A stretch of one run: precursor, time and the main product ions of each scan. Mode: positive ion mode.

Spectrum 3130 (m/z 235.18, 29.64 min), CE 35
strong (>30%): 86.09

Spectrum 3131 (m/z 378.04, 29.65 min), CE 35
strong (>30%): 309.97

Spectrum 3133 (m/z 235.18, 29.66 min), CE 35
strong (>30%): 86.11

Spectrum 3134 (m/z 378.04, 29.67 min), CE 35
strong (>30%): 309.99

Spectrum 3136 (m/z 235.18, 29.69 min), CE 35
strong (>30%): 86.11

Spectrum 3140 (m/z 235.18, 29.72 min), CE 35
strong (>30%): 86.08

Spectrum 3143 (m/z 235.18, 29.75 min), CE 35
strong (>30%): 86.11

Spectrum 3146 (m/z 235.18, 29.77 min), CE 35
strong (>30%): 86.11

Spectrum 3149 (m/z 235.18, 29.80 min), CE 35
strong (>30%): 86.10

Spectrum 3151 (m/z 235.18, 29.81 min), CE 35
strong (>30%): 86.11

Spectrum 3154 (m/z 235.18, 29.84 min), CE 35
strong (>30%): 86.08

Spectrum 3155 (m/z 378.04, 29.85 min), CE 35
strong (>30%): 309.96

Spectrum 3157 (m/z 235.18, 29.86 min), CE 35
strong (>30%): 86.10

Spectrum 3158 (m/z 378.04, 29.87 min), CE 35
strong (>30%): 309.98

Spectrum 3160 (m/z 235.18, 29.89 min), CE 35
strong (>30%): 86.11

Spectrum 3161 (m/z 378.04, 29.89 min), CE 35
strong (>30%): 309.95

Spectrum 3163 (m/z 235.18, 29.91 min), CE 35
strong (>30%): 86.11

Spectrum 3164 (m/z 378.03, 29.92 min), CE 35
strong (>30%): 309.98

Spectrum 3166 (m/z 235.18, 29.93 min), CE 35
strong (>30%): 86.10

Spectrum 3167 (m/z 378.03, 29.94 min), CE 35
strong (>30%): 309.98

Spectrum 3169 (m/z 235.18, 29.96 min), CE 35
strong (>30%): 86.09

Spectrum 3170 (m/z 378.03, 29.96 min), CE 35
strong (>30%): 309.97

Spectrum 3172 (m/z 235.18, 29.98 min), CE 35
strong (>30%): 86.09

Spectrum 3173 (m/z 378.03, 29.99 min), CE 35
strong (>30%): 309.97

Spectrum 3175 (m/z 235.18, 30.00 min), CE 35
strong (>30%): 86.11

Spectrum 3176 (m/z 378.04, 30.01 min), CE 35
strong (>30%): 309.95

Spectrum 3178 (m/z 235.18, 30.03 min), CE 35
strong (>30%): 86.10

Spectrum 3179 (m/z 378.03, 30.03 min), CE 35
strong (>30%): 309.97

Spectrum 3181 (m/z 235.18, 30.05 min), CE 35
strong (>30%): 86.10

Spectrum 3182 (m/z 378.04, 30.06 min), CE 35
strong (>30%): 309.97

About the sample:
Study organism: Hevea brasiliensis
Mass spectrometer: LTQ-FT (Thermo Fisher Scientific)
Sample: organism: Hevea brasiliensis; tissue: leaf; isolate: KDRI2022_MSR1_SSP002
Data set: Hevea brasiliensis leaf metabolite analysis
